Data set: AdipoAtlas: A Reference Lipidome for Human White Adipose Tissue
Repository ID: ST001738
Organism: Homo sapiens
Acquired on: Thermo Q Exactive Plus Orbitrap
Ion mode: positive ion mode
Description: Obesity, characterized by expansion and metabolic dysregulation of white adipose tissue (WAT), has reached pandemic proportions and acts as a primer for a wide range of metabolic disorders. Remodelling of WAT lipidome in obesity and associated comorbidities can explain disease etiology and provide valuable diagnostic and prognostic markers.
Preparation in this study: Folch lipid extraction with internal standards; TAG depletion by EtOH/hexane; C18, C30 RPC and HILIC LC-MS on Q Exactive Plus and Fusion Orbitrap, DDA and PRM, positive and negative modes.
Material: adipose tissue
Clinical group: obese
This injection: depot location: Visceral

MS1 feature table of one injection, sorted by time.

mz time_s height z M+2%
546.355 353 5.1e5 - -
496.340 353 3.6e6 1 4
526.431 354 6.1e5 - -
214.084 357 7.5e5 - -
216.085 357 5.3e6 - -
100.076 359 5.4e6 - -
100.076 360 5.1e6 - -
394.353 360 9.2e5 - -
482.405 360 7.6e5 - -
422.311 360 5.1e5 - -
214.084 361 8.2e5 - -
214.095 362 7.6e5 - -
329.245 362 7.0e5 1 -
289.252 363 1.3e6 - -
214.094 363 6.2e5 - -
100.076 365 5.8e6 - -
400.342 365 3.6e6 1 3
228.232 365 1.1e6 - -
226.951 365 1.3e6 1 -
402.358 367 1.1e6 - -
438.379 367 9.4e5 - -
529.399 370 5.6e6 1 -
118.065 370 2.0e6 - -
275.258 370 6.9e5 - -
273.221 370 6.6e5 - -
556.442 370 6.5e5 - -
100.076 372 5.7e6 - -
214.085 372 8.2e5 - -
306.300 373 1.1e6 - -
184.073 373 5.0e5 - -
512.416 373 9.5e5 1 -
372.347 373 9.2e5 1 -
350.326 374 9.6e5 - -
333.300 374 5.5e5 - -
468.389 376 1.5e6 1 5
289.274 376 1.4e6 - -
159.030 378 5.6e5 - -
214.084 378 8.3e5 - -
518.322 379 3.3e6 1 -
424.363 379 2.2e6 1 -
526.359 379 6.4e5 2 -
586.309 379 6.1e5 - -
331.303 379 5.7e5 - -
146.980 380 4.3e6 - -
426.358 381 4.2e6 1 4
330.300 381 2.7e6 - -
352.282 381 2.3e6 1 -
504.345 381 9.4e5 2 -
363.310 381 8.4e5 - -
380.337 383 2.8e6 1 -
141.000 384 2.9e6 - -
460.821 384 5.5e5 - -
303.232 384 5.4e5 - -
324.290 384 6.2e5 1 -
482.332 385 1.0e6 2 -
379.238 385 7.7e5 - -
223.096 385 5.3e5 - -
336.311 386 3.3e6 1 -
460.319 386 9.6e5 - -
336.326 386 7.4e5 1 -
146.980 387 4.1e6 - -
319.284 387 1.9e6 1 -
438.306 388 6.5e5 1 -
325.235 388 6.5e5 - -
275.258 389 5.4e6 1 -
292.284 389 2.5e6 1 -
484.348 390 5.4e5 1 -
482.324 390 4.9e5 1 -
214.084 391 8.2e5 - -
462.335 392 6.6e5 2 -
439.303 392 6.3e5 1 -
358.295 392 8.1e5 - -
105.111 393 7.0e5 - -
214.084 393 9.3e5 - -
551.381 395 5.8e6 1 5
528.393 395 2.8e6 - -
619.368 395 9.8e5 - -
567.355 395 8.3e5 - -
440.322 395 6.9e5 2 -
532.277 395 5.4e5 1 -
146.980 396 4.0e6 - -
548.301 397 1.2e6 - -
367.245 397 9.0e5 - -
531.274 397 1.5e6 - -
544.337 398 8.9e5 - -
146.980 398 4.2e6 - -
487.352 399 8.4e5 1 -
103.956 400 1.2e6 - -
223.096 400 5.8e5 - -
366.264 401 1.3e6 1 -
287.237 401 1.8e6 1 -
349.237 402 2.6e6 1 -
352.321 402 9.6e5 1 -
730.531 402 6.7e5 - -
371.219 402 8.5e5 1 -
214.094 404 6.4e5 1 -
280.263 404 2.9e6 1 2
364.282 404 1.6e6 - -
324.290 404 1.4e6 1 -
686.505 405 7.0e5 1 8
